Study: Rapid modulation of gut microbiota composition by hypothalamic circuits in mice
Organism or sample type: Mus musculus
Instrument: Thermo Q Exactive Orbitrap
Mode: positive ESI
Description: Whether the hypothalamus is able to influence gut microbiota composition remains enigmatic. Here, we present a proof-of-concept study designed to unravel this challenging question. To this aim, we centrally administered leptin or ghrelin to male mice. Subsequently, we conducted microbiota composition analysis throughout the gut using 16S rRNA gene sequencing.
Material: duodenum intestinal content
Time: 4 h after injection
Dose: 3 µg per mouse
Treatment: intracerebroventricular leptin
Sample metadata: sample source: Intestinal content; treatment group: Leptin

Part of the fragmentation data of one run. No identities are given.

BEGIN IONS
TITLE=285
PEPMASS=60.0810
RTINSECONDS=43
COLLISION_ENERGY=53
60.0811 100
60.0447 24
END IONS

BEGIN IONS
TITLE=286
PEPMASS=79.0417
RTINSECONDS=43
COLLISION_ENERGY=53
79.0415 14
55.7978 9
52.0186 100
END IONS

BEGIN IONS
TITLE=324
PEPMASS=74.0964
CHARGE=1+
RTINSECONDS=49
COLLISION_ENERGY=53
74.0965 100
50.3074 2
END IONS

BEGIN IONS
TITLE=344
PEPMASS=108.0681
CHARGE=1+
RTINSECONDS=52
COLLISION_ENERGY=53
95.8129 100
60.7896 83
END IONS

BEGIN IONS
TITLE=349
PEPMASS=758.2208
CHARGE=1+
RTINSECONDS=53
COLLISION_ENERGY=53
758.2212 64
299.0611 18
283.0307 11
227.0219 17
225.0428 11
167.0553 18
114.0735 29
92.0013 10
91.0575 100
81.0003 7
79.0210 14
73.0469 29
62.9900 9
61.0107 9
END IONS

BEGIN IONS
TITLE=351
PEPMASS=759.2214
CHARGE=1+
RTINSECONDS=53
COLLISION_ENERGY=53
759.2227 84
299.0615 12
227.0222 17
225.0428 13
167.0555 18
149.0452 11
114.0734 39
92.0566 12
92.0023 12
91.0575 100
79.0211 15
73.0469 35
62.9899 12
61.0106 12
END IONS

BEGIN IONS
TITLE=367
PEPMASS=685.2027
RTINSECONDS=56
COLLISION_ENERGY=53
575.7729 34
505.2542 29
338.2755 37
312.8834 36
303.7534 32
293.3571 29
95.0858 31
95.0495 40
92.0049 100
91.0544 64
81.0697 39
79.0541 50
67.0544 49
55.0545 62
END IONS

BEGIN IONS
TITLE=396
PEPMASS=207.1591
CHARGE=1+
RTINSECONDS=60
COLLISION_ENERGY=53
120.0806 89
103.0541 41
92.0041 25
73.0648 100
END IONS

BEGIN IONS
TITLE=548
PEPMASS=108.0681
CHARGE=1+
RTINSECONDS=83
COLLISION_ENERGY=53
96.9197 32
92.0036 100
91.9979 32
79.8855 35
72.0921 26
END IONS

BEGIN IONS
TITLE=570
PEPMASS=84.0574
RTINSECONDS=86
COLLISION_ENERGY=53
79.4555 48
62.7913 47
56.0499 100
53.2127 38
END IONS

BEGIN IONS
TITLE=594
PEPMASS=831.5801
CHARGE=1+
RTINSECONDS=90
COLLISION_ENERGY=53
378.1347 38
145.9001 38
92.0017 100
91.0542 36
87.0490 36
85.9676 34
END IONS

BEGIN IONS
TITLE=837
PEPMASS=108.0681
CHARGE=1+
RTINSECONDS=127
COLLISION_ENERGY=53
68.1207 100
50.1222 96
END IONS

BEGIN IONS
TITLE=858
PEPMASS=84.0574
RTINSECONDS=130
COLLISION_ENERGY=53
64.0028 55
56.0498 100
END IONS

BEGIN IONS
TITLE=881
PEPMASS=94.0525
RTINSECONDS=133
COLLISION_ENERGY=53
78.0220 100
65.8920 93
65.8878 99
61.9011 89
END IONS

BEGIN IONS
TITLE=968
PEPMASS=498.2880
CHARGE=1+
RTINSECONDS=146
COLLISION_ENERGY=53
498.2821 100
480.2780 44
159.1170 17
145.1006 15
126.0221 67
119.0858 21
107.0854 15
105.0700 34
95.0858 18
93.0699 18
91.0542 50
81.0699 22
79.0543 23
67.0544 31
END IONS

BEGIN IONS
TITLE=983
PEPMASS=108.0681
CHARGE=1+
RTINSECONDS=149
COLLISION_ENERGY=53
92.0013 100
62.0644 34
END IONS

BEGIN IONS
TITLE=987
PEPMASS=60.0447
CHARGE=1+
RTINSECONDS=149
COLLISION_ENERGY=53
60.0811 100
60.0447 27
END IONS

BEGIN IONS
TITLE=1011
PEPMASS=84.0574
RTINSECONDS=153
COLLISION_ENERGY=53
81.6714 49
71.2129 39
69.5899 47
69.1325 53
59.7979 43
56.0497 100
END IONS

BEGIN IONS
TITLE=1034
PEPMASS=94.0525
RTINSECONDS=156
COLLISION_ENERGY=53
92.0057 100
91.9998 88
53.0061 36
52.0187 65
END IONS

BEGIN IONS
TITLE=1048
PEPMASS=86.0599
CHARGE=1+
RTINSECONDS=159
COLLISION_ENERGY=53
86.0601 100
58.0654 2
END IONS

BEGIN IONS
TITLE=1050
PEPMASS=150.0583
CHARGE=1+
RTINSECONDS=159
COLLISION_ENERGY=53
92.0030 5
90.0371 5
86.0601 100
END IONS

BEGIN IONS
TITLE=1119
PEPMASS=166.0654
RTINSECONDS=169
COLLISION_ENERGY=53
166.0655 45
148.0422 13
120.0805 13
119.0565 14
108.0105 5
101.0331 22
92.0465 8
90.0002 15
79.0254 4
73.0109 18
61.0020 61
59.0625 100
END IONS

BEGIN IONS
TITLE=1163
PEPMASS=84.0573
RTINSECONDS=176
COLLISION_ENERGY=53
65.0413 61
61.0706 60
56.0499 100
END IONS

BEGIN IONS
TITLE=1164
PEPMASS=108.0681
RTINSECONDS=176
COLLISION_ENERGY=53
92.0050 100
91.9990 55
84.8994 28
78.9987 27
END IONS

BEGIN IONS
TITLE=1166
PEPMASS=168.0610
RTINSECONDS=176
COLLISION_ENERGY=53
168.0621 40
165.0614 13
150.0549 40
122.0602 22
103.0290 19
92.0002 24
62.9979 51
59.0625 100
END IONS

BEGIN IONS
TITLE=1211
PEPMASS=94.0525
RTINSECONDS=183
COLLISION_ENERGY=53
86.3797 73
86.0402 79
82.3374 77
81.4264 69
63.6765 78
52.0187 100
51.0952 63
END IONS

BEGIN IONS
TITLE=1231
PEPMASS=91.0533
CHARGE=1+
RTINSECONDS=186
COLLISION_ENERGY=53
73.0844 100
67.0923 69
57.0651 75
56.9934 77
END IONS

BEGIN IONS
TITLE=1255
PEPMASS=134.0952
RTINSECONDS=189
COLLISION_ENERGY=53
128.8251 75
114.7403 85
101.4891 87
100.3126 70
92.0030 100
88.4978 74
62.1807 60
57.5290 69
END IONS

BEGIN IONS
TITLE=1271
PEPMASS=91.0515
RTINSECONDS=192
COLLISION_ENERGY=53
82.6314 88
78.9236 100
78.7197 83
72.2997 91
65.1566 94
62.7105 87
59.6933 83
59.4296 75
54.4722 69
END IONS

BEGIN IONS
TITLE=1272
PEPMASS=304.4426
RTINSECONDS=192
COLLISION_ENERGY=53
212.2374 9
91.0543 100
65.0388 13
58.0655 26
END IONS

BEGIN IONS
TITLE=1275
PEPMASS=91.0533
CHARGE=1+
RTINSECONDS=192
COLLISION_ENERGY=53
81.1434 63
66.0914 65
61.2490 45
56.4795 53
52.0185 100
END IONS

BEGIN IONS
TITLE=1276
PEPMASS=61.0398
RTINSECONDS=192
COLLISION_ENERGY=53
61.0400 100
56.9794 1
END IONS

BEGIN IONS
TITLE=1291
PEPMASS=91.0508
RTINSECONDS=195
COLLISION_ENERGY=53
81.3392 64
73.0842 100
70.8502 48
66.3171 38
65.0554 41
56.3215 38
END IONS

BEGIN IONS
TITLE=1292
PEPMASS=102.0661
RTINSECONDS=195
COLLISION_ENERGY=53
61.0400 100
END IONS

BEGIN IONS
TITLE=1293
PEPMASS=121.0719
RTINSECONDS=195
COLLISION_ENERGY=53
61.0400 100
END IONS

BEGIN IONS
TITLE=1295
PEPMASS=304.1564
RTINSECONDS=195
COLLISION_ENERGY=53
212.2373 8
91.0543 100
65.0388 13
58.0655 26
END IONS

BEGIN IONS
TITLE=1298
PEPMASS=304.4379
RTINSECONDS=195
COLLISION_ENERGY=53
212.2373 8
91.0543 100
65.0388 12
58.0655 25
END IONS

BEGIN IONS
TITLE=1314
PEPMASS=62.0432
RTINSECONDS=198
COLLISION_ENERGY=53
62.0433 100
62.0370 67
END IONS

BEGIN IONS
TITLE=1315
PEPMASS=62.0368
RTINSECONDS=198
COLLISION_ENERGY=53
62.0370 100
54.0047 1
END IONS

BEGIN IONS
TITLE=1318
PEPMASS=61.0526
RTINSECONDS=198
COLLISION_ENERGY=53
61.0400 100
END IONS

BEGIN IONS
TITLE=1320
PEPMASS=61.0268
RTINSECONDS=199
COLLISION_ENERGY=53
61.0399 100
END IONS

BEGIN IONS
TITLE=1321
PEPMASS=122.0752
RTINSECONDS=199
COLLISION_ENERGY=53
62.0433 61
62.0370 40
61.0400 100
END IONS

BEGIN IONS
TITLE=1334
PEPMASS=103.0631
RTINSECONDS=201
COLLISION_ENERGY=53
62.0433 47
62.0370 32
61.0400 100
END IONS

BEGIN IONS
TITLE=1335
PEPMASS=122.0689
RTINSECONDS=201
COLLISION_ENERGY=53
62.0433 63
62.0370 45
61.0400 100
END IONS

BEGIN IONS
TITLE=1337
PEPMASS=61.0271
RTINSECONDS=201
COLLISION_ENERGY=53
61.0400 100
END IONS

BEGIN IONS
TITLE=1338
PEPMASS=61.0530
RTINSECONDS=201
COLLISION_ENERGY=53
61.0400 100
END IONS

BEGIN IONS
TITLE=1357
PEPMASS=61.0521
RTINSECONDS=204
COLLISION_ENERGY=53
61.0400 100
END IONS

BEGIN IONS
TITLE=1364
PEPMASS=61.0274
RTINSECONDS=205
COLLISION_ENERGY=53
61.0400 100
END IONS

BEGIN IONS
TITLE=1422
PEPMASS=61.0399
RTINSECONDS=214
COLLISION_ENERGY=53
61.0844 2
61.0400 100
END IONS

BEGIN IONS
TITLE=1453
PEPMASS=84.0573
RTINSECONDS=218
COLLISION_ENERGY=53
74.9954 50
56.0499 100
53.0024 61
END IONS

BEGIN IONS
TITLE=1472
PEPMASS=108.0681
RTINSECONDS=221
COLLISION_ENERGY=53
92.0010 100
67.0422 25
62.9856 20
END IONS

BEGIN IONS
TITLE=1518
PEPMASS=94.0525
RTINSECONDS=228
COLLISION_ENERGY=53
92.0005 100
69.3390 57
61.2947 49
55.7477 43
55.4831 52
53.3843 45
53.0264 57
END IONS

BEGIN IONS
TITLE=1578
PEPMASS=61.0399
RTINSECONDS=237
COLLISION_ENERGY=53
61.0399 100
59.1534 2
59.1253 1
59.0165 1
58.5889 2
57.7563 2
57.4835 1
57.4484 2
57.0760 1
56.7886 2
55.1179 2
52.5502 2
51.0731 2
50.2097 1
END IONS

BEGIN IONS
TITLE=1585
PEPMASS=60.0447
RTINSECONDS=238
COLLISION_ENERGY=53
60.0447 100
58.0012 6
53.5572 6
END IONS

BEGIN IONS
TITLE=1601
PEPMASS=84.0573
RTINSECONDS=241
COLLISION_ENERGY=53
56.0498 100
50.0568 35
END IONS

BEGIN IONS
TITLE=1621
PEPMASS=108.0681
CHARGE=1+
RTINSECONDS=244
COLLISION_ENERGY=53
92.0029 100
78.4216 48
77.5301 40
72.2887 42
63.7889 44
51.3806 51
END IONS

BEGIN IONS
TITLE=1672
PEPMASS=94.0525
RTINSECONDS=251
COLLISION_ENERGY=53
92.0025 100
52.0187 64
50.9564 50
END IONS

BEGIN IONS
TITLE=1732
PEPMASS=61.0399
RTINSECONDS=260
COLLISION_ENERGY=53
61.0400 100
53.2990 2
END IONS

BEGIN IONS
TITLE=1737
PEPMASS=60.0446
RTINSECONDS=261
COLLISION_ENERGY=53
60.0811 100
60.0447 29
END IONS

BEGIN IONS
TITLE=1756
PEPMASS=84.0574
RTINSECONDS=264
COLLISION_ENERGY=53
75.9300 100
52.0688 97
END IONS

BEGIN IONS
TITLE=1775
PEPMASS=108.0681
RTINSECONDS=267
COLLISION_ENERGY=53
92.0016 100
66.0338 28
END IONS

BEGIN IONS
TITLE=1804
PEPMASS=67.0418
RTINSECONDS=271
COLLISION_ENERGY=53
58.7971 90
52.6117 88
50.1689 100
END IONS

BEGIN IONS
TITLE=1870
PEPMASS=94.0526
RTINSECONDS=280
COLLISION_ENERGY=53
92.0018 100
53.0265 35
52.0185 44
END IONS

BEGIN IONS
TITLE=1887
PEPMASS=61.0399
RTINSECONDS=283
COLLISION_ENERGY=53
61.0400 100
59.3347 3
56.2459 3
54.7382 3
END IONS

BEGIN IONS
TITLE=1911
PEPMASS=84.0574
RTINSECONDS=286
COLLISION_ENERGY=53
60.1660 40
57.2236 40
56.0498 100
50.8629 35
END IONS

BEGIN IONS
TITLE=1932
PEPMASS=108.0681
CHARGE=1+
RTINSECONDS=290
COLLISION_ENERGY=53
100.1041 62
92.0008 100
62.2366 55
53.2098 53
END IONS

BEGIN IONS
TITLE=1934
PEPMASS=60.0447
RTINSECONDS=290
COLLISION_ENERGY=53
60.0811 100
60.0447 23
END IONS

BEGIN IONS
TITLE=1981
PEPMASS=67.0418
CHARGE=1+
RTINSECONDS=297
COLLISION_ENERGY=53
60.9685 89
55.3449 100
END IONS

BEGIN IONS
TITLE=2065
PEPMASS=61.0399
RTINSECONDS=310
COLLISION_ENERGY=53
61.0399 100
51.8994 4
51.3746 3
END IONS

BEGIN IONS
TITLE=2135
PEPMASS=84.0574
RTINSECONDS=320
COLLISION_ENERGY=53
59.9655 54
56.0498 100
54.9414 57
END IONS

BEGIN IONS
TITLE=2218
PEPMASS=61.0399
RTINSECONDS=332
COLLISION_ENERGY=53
61.0399 100
54.1009 4
50.5840 3
END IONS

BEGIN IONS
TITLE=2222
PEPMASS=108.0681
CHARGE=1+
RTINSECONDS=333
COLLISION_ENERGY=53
70.4069 87
69.0407 82
62.8050 76
59.6269 73
56.2319 100
51.3363 74
51.3329 81
END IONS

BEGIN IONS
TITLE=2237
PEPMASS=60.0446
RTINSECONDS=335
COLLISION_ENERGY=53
60.0447 100
57.0302 5
END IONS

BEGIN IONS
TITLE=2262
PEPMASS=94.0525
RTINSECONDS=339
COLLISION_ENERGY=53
94.0526 100
85.4699 93
68.9761 80
52.0185 99
END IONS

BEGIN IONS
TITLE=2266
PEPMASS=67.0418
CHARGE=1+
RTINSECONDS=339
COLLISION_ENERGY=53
64.1296 92
51.2520 100
51.0477 95
50.8354 92
50.6586 95
END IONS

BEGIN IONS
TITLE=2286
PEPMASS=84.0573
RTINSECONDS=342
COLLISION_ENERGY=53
79.9088 83
56.0498 71
53.0025 100
END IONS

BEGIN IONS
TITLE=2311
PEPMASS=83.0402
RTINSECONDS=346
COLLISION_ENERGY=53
74.0963 100
73.0647 32
61.0287 30
END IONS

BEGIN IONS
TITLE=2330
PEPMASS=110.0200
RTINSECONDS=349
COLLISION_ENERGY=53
92.0017 100
80.8720 66
55.0592 52
50.9253 52
END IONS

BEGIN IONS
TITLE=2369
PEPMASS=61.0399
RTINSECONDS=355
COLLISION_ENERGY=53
61.0399 100
57.2846 3
END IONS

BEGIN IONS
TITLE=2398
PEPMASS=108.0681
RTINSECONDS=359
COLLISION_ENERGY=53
98.0580 96
87.7105 100
50.3341 71
END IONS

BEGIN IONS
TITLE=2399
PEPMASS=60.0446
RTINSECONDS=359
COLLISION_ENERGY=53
60.0447 100
50.7670 5
END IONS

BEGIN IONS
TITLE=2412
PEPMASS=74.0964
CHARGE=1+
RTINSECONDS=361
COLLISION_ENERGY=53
74.0965 100
74.0601 10
END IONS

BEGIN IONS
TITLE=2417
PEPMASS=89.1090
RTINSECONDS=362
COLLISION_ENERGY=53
72.0890 100
71.0857 6
56.0580 4
54.0059 11
53.0025 7
END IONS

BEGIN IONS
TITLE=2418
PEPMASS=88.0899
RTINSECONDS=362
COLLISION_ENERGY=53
71.0857 100
53.0026 13
END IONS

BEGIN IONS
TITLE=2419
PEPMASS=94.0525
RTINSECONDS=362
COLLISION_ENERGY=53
92.0014 100
64.9297 33
53.0264 33
52.0186 51
END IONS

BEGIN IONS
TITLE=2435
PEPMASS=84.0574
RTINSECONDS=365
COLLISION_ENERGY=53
56.0499 95
53.0025 100
END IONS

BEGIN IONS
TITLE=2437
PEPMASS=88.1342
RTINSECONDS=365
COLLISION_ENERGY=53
71.0857 100
55.0546 5
53.0026 16
END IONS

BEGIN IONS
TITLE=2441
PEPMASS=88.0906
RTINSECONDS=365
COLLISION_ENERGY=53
71.0857 100
55.0546 4
53.0026 15
END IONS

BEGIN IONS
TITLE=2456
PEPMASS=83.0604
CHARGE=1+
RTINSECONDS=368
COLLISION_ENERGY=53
83.0603 100
72.9465 59
END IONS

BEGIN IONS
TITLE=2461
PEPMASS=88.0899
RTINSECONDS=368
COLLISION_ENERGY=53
71.0857 100
55.0546 5
53.0026 15
END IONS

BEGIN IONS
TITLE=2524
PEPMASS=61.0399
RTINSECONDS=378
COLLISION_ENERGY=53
61.0846 4
61.0400 100
END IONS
